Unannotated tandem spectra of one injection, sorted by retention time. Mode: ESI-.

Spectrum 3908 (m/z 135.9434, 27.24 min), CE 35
109.9404;100|135.9433;66|80.9637;3

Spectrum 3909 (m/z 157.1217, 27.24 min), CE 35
157.1218;100|90.9696;11|113.0591;9|57.0711;2

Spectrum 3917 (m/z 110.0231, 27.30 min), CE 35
71.5046;100|97.9860;98|72.7858;93|103.0591;91|67.3818;90|55.3120;88|50.5481;88|79.7851;87|58.0480;84|51.8388;73

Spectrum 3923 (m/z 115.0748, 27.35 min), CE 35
71.0122;100|115.0749;53|71.0486;15|68.9940;11|59.0122;5|57.0331;4|53.0098;3

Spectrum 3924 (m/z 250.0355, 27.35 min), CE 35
166.0527;100|79.9561;3

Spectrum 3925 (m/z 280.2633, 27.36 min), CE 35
58.0283;100|280.2628;78|174.0150;17|274.8907;14

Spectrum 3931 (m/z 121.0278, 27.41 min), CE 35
121.0278;100|93.0329;17|94.9913;4|106.0566;3

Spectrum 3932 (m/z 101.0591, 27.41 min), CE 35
56.9943;100|101.0591;88|60.9916;55|99.0411;5|61.9868;4

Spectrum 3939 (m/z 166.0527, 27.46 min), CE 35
166.0527;100|79.9557;36|68.9942;4|80.9635;3|122.9661;1

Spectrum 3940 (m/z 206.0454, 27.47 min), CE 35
166.0527;100|79.9556;6

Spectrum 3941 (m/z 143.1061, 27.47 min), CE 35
143.1060;100|99.0435;14|78.9985;8|99.9243;5|67.0601;4|79.9456;4

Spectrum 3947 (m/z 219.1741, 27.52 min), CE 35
219.1741;100|219.1390;1|219.0831;1|219.2527;1|219.1143;1|219.2193;1

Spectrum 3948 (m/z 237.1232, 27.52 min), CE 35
237.1232;100|166.0527;36|193.1330;17|191.1169;1

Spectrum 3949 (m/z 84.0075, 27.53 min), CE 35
76.3866;100|66.0443;79

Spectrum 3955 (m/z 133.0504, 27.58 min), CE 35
133.0501;100|59.9167;8

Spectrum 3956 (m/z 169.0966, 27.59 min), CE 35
169.0966;100|71.0122;7|140.0700;3|68.0127;3|82.0278;2|103.1022;2|66.0334;1

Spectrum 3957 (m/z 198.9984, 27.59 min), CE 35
128.9952;100|68.9941;22|58.9923;19|146.9859;14

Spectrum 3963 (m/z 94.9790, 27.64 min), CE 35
76.9684;100|94.9790;83

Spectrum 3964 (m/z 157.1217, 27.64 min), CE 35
157.1217;100|90.9696;11|113.0590;10|137.9478;3

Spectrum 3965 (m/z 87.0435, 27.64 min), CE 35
87.0436;100|64.2383;4|62.2909;4|56.1878;4|54.9261;4|64.6040;3|69.2989;3|57.1801;3

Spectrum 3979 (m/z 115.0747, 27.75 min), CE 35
71.0122;100|115.0747;51|71.0487;15|68.9942;8|59.0123;6|69.8965;4|60.9320;4

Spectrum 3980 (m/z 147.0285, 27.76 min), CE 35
147.0268;100|105.5480;63|112.3095;59|50.5265;50|135.2108;49|53.5399;47|52.4539;45|95.0038;44|58.6437;44

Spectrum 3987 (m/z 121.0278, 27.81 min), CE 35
121.0279;100|93.0328;16|94.9916;4

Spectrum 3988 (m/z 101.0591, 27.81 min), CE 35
56.9943;100|101.0591;92|60.9915;62|99.0410;8|61.9868;4

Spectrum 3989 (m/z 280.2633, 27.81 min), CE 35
58.0283;100|280.2624;85|149.9398;16|96.9696;16|136.1197;15|74.0265;14|204.0341;14|57.0485;13

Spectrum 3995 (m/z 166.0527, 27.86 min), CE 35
166.0526;100|79.9557;37|68.9942;5|80.9635;3|122.9658;1

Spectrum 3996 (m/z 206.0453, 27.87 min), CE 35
166.0526;100|79.9556;7

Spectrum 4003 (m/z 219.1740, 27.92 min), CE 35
219.1741;100|219.2652;1|219.2177;1|219.1395;1|219.0955;1|219.2120;1

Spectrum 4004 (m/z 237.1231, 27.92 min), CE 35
237.1232;100|166.0527;42|193.1332;16|79.9559;2

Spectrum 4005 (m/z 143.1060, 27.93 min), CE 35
143.1060;100|99.0432;24|78.9983;10

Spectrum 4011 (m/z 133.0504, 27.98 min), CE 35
133.0503;100|73.0277;11

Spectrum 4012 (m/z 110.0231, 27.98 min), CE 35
61.1260;100|76.3644;96

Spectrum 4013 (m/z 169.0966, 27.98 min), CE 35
169.0966;100|71.0124;11|142.1223;3|140.0689;2|126.0540;2|125.0957;2|82.0282;2|68.0126;2

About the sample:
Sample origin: Mus musculus
Mass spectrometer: Thermo Q Exactive Orbitrap
Preparation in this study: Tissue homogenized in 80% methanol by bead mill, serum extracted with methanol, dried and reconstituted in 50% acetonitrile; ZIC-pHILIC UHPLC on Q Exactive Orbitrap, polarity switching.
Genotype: Akita diabetic dam
Time: embryonic day 12
Treatment: 13C-glucose infusion of dam for 3 hours
Material: fetal heart
Health: diabetic pregnancy (hyperglycemic)
Data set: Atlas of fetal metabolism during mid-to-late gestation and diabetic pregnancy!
